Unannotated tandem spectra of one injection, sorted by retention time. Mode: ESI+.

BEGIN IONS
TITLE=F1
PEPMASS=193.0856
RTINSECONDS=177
115.9815 49
116.9308 43
131.0343 69
131.9540 42
133.0858 47
133.1032 51
134.9751 41
142.0623 44
144.0499 66
147.1187 44
149.1072 44
150.9550 97
152.9593 37
153.9553 39
155.0710 45
159.0415 51
162.0068 49
166.9892 47
167.0671 47
167.9808 52
168.9743 100
173.1006 57
174.9963 52
178.9516 57
179.1034 37
182.0049 55
182.0854 56
END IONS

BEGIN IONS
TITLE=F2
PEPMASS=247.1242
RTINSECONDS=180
116.1057 15
119.0535 18
121.0641 10
121.1057 12
131.1048 13
135.0790 13
137.0593 35
141.1457 11
142.0479 14
144.0951 11
145.0692 10
145.0969 12
149.0578 20
151.0747 11
160.1250 15
162.9715 17
167.1022 10
173.0560 12
176.0851 14
176.8941 14
177.0862 19
179.1033 30
180.9993 11
184.9755 11
187.0465 11
187.1136 17
191.0525 14
191.1063 100
191.1388 18
192.1144 14
205.1240 94
205.1586 13
218.2349 13
222.1538 12
237.1347 11
245.1605 11
END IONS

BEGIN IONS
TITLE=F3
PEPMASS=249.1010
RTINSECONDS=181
57.9133 10
121.0312 10
121.0640 9
121.1035 12
137.0662 9
137.0895 11
138.0115 15
142.0574 11
151.1505 10
158.9937 12
159.1167 9
162.0826 9
162.1536 12
166.0670 15
168.9225 11
168.9932 11
169.0527 12
169.1716 9
172.1460 9
177.1536 11
178.0996 19
189.0907 10
191.1069 44
191.1488 11
192.1020 17
192.1434 11
192.9359 10
192.9829 13
196.9483 9
205.1233 21
209.1497 9
210.0977 11
229.1219 14
230.1051 11
247.1315 100
247.1652 20
END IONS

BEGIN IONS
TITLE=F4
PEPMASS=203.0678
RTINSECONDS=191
97.1151 49
101.0671 39
110.0079 41
121.0993 52
124.9890 39
131.9712 48
134.9798 39
142.0174 39
142.1312 41
143.9975 45
146.0995 39
154.0369 51
159.9692 41
162.0753 51
162.9741 100
163.9761 72
168.9832 47
171.0124 46
175.0675 48
178.9784 36
180.1251 41
180.9843 46
187.0441 36
188.9898 43
201.0867 72
END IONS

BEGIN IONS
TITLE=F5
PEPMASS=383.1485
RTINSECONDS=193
147.0610 5
171.1166 4
172.9935 4
194.9374 4
201.0844 11
203.1044 100
204.1097 18
205.1089 5
214.9171 6
215.0396 5
221.1163 16
222.1178 6
230.1660 4
245.0645 4
251.0954 5
263.1414 4
299.1180 4
341.1453 4
341.2520 5
343.2438 4
358.8065 5
END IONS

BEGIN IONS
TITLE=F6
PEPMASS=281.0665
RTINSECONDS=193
101.0008 5
203.1040 100
204.1096 11
221.1209 11
258.0805 4
END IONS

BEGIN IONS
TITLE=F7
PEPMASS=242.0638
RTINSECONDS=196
130.0090 4
131.0937 4
145.1018 5
153.0850 5
160.9928 5
162.9723 9
163.1108 4
178.0266 6
180.9434 5
180.9836 4
181.1234 35
181.1603 5
182.1241 8
183.0712 6
201.0770 6
203.1052 100
204.1081 6
205.9819 5
212.9841 5
219.0093 6
219.2450 4
221.1190 14
228.1204 6
240.0957 5
240.1420 5
240.1728 5
END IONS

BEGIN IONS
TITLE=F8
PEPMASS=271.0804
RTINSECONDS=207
101.0031 66
122.0690 46
128.9514 68
134.9983 42
136.9733 44
155.0810 44
163.0243 44
163.0675 56
170.9525 52
176.0563 55
188.9159 45
189.9321 52
191.1354 46
193.1188 54
194.9873 49
195.9361 49
201.0475 53
213.9582 31
215.0833 53
219.0858 47
219.1358 44
221.0491 56
221.1526 49
224.9094 51
229.0616 52
229.9908 98
230.1266 47
235.1381 53
248.1270 100
248.9710 46
249.0904 41
249.2317 45
253.2506 44
265.0947 42
266.1002 54
271.0772 96
END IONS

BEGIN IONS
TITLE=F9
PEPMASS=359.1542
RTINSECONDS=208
129.9885 60
133.0882 56
149.1316 49
167.0845 66
171.1191 64
201.1576 47
210.9384 51
212.9927 50
231.1391 55
236.1065 60
239.1313 51
240.9042 51
248.9522 56
266.9612 47
277.1764 51
281.1801 50
282.8996 45
286.0364 49
287.0370 67
295.1623 43
299.9720 49
300.9103 44
304.8796 61
306.0344 42
308.9694 51
313.1393 43
319.9624 53
323.1207 45
328.2855 65
328.6606 60
333.1606 70
343.2399 48
350.2886 45
356.9238 51
357.0516 45
357.2038 100
END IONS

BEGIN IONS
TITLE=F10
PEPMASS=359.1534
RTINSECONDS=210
122.9019 30
127.1117 31
144.1385 42
147.1117 31
163.1134 33
179.0664 34
181.0479 32
189.0173 41
194.9319 36
204.0927 40
214.1301 31
220.9330 31
227.0067 40
236.1373 32
237.0403 45
237.1016 32
250.0904 50
253.2033 48
257.1932 30
259.1599 31
277.1469 31
282.9049 28
288.9218 100
289.1688 30
293.1044 31
293.1590 34
299.0836 33
301.0866 30
315.1727 36
315.6980 38
319.0449 32
339.2037 37
340.2344 51
348.8266 43
357.1573 29
357.2032 78
END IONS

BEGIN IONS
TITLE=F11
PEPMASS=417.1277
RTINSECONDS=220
127.1451 61
149.0196 46
183.0641 49
185.0513 56
209.0980 48
255.8316 61
271.0507 60
272.1360 48
273.1353 51
284.1140 66
285.9316 59
288.9244 62
291.1988 61
315.9271 60
321.1342 52
325.0334 76
331.1471 57
339.0709 57
339.1955 52
343.2221 38
355.1808 48
357.2015 51
366.1563 43
370.1544 54
379.1994 56
403.2920 51
415.1997 66
415.2526 100
END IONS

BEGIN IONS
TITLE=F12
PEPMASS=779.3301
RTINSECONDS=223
158.9589 5
175.0359 6
220.9308 6
226.9658 7
281.1434 5
303.1724 4
341.2091 11
342.2046 8
374.6754 4
401.2287 100
401.3664 4
402.2319 42
437.1948 11
438.1965 6
453.1785 5
459.1804 6
476.7666 4
623.3218 6
689.8866 4
692.8589 4
716.3773 4
776.4910 4
END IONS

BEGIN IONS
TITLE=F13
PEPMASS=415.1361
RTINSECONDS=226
50.0490 5
105.0735 5
107.9675 6
111.0455 5
112.0484 5
119.0860 100
120.0885 5
129.0530 6
133.0628 5
133.0903 6
135.0803 15
147.0632 6
153.0922 7
186.9269 5
191.1627 6
208.9485 5
215.1064 5
219.1445 5
220.9319 5
249.1090 6
255.1065 7
277.1033 5
279.1179 5
279.1578 5
282.1384 5
288.9213 5
289.8726 5
326.8301 5
337.1791 6
337.8812 5
353.1697 6
354.1653 5
354.2589 5
358.9341 5
411.3414 6
412.1612 5
END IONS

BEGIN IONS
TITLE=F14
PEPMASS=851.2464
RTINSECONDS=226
119.0949 7
129.9862 5
134.9982 6
226.9553 8
237.0430 5
243.9376 5
262.9312 5
265.1820 6
293.1346 6
303.1166 11
424.0353 6
437.1923 100
438.1911 58
439.1995 10
440.2105 7
460.8831 6
481.1085 7
491.1216 5
729.2929 5
737.2203 9
738.1887 5
787.2973 7
787.4592 7
787.9117 8
810.9312 7
830.9112 5
849.5558 5
END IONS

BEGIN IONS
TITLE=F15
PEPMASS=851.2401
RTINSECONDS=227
134.9974 8
158.9561 6
226.9552 6
324.2122 6
382.9874 7
400.9215 6
402.9124 6
434.2944 6
437.1931 100
437.2499 8
438.1964 28
438.2541 7
439.2043 22
440.2353 6
489.2574 6
691.4022 6
741.0235 5
752.1984 5
765.8234 6
769.4737 6
776.7504 6
806.9344 5
END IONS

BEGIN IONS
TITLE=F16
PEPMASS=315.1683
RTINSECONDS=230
107.0473 38
107.0844 28
123.1160 29
148.9591 25
154.9844 29
158.9664 30
172.7919 38
173.1348 38
174.9017 30
181.1040 28
192.8810 30
204.9748 35
228.1474 36
229.1073 29
230.8820 31
230.9395 38
235.1290 36
245.0986 30
245.9624 27
249.1564 26
249.9203 25
257.1643 31
270.9267 29
274.1300 28
275.1194 28
276.9305 28
278.8954 31
299.0800 29
299.9238 42
303.8728 33
313.1742 71
313.2134 100
END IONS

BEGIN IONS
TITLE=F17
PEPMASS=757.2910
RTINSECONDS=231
206.1104 7
208.0091 6
317.2206 6
343.1883 7
343.2289 6
344.2694 6
350.8141 5
374.2980 6
421.2495 6
437.1931 100
438.1921 34
439.1854 11
439.2136 11
439.3416 5
440.8459 8
441.0131 5
460.8152 6
576.0711 6
580.9392 7
623.8237 9
643.3097 6
646.1497 6
718.3442 6
END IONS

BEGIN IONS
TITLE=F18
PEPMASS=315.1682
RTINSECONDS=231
108.0896 31
121.0993 32
162.9709 35
177.9176 28
179.9595 35
184.9595 45
229.8911 42
235.0740 29
246.0841 29
249.1508 44
257.1847 27
275.1556 28
279.0449 39
297.1853 26
311.9008 31
313.1753 27
313.2111 100
END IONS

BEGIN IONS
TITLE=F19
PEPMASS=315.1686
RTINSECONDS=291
121.0050 84
123.0805 100
133.1087 84
177.9865 88
182.1069 73
187.0630 74
209.0550 88
213.1203 88
229.9302 74
230.9574 73
232.9275 80
237.1839 71
241.0894 69
254.1569 74
271.2049 76
287.2019 76
289.9076 76
313.1004 74
313.1284 74
313.1707 84
313.2039 67
END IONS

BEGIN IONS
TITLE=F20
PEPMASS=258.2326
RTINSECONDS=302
101.9511 38
113.1312 51
137.0940 38
141.1667 59
148.1170 36
160.9518 46
175.1538 49
186.0297 58
193.1016 44
195.1118 40
203.0015 45
214.0826 70
217.9936 45
219.0939 41
225.1237 39
234.9604 55
237.9871 44
256.2587 100
256.3029 51
END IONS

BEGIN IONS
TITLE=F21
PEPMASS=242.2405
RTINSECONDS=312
126.9723 55
136.9288 43
147.1243 52
149.9685 42
159.0464 46
162.9743 100
163.9375 41
170.1049 38
173.1318 80
174.0837 42
180.0954 52
180.9832 47
181.1144 38
187.1499 34
188.1013 41
192.1047 50
198.1063 35
203.1039 39
213.1172 51
214.0509 43
216.9930 44
219.9936 39
225.9937 46
END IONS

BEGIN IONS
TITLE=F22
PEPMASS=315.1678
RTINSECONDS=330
91.9396 49
97.0641 48
149.0661 57
197.9808 58
203.8993 47
205.1231 49
217.1166 43
227.1476 44
233.8765 39
238.0095 49
247.1594 39
250.9381 43
253.1937 42
257.0336 53
273.1853 42
277.1435 40
293.8954 44
299.2030 92
305.1996 47
313.2078 100
313.2381 83
END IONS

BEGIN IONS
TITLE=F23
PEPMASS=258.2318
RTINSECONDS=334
116.0672 42
121.9943 40
133.0880 42
145.0835 47
151.0967 41
157.1023 44
162.0320 47
167.0997 44
172.8806 40
176.0825 78
196.9177 53
203.0387 39
215.1413 54
216.9228 48
217.1602 40
219.1945 61
220.2122 48
225.1643 38
228.9504 46
229.0528 39
233.0884 41
234.9425 70
240.0741 40
240.1045 40
240.2692 53
241.0244 47
243.0586 42
250.9183 76
256.1150 100
256.2409 48
256.2604 68
256.2909 50
END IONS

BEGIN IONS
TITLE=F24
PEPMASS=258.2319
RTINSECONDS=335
109.1038 63
119.0863 53
123.0809 69
128.0715 47
131.1095 58
159.1169 60
166.8195 60
187.1802 72
211.0684 53
218.7765 48
232.9277 42
241.0864 48
241.1575 43
247.7352 48
256.2236 47
256.2599 100
256.2987 100
END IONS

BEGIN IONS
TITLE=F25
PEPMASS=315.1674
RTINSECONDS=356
127.0733 19
136.0059 15
150.8327 17
153.0577 17
160.9900 20
161.0506 20
164.1186 17
167.1512 22
177.0690 14
225.0883 17
228.9836 15
230.8923 12
230.9647 21
231.1449 14
235.9717 14
258.2855 15
267.2374 20
272.2875 17
273.1486 15
275.9086 14
281.2398 16
297.1965 19
299.1484 14
312.2521 16
313.1800 100
313.2693 15
315.1703 40
END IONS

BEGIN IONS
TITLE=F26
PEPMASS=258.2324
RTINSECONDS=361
101.0011 13
117.9380 10
143.9233 11
153.1243 12
162.9683 10
165.1222 11
185.9922 10
187.1665 12
211.1494 12
214.9256 11
230.0359 11
239.1528 12
256.0802 10
256.2678 12
256.2975 100
END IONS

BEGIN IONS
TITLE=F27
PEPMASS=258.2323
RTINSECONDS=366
97.1013 29
107.0576 28
107.9656 22
145.0310 27
158.9338 29
172.0890 27
199.0294 32
228.0783 26
229.0803 22
233.0554 21
240.2807 25
250.9723 29
251.0575 24
256.1512 21
256.2174 24
256.2674 63
256.3020 100
END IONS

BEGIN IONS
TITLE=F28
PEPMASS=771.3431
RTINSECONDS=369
94.0756 70
147.0824 62
149.0925 49
165.0965 75
269.1599 55
304.9726 53
321.8837 60
356.1943 62
365.1137 78
418.3334 60
440.1393 59
440.8076 52
441.3176 77
494.8818 59
494.9394 51
495.5727 51
498.9055 51
524.2325 59
538.9847 57
557.3897 60
562.7212 64
565.8840 49
620.8588 53
647.8597 67
662.8894 56
698.9637 51
701.2280 71
704.1085 93
712.8649 52
720.9965 52
723.8583 70
739.5833 59
748.8890 77
767.3884 62
767.5349 68
768.5323 100
END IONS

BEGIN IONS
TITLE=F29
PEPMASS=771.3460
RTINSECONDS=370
125.0979 93
133.9803 65
200.1003 70
216.1965 80
241.1635 81
243.1340 100
245.1171 74
256.1374 83
329.2451 69
383.1006 72
393.1238 50
403.1364 69
428.2505 72
455.3371 69
495.2363 65
498.2836 70
555.8968 67
570.0391 78
582.9838 94
600.8892 81
629.9720 100
683.0239 65
691.9051 94
695.0654 91
701.8029 65
711.3091 74
738.7557 89
741.4574 91
750.5023 85
767.5322 85
768.2159 69
768.5489 48
769.5217 69
END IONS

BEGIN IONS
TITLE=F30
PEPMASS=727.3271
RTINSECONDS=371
226.9478 72
278.9583 90
299.1760 70
357.1378 74
444.1653 78
447.0388 70
516.3114 70
530.4344 72
554.7711 90
560.9241 80
567.2627 70
602.9446 70
608.0622 96
612.8466 86
641.3840 66
661.8140 90
706.4863 84
723.4917 100
725.5373 72
END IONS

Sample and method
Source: Cyanobacteria
MS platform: maXis
Preparation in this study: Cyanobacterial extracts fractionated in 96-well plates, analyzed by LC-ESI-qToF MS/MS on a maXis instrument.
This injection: method: LC-ESI-qToF MS/MS, maXis
Data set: Cyanobacteria
Repository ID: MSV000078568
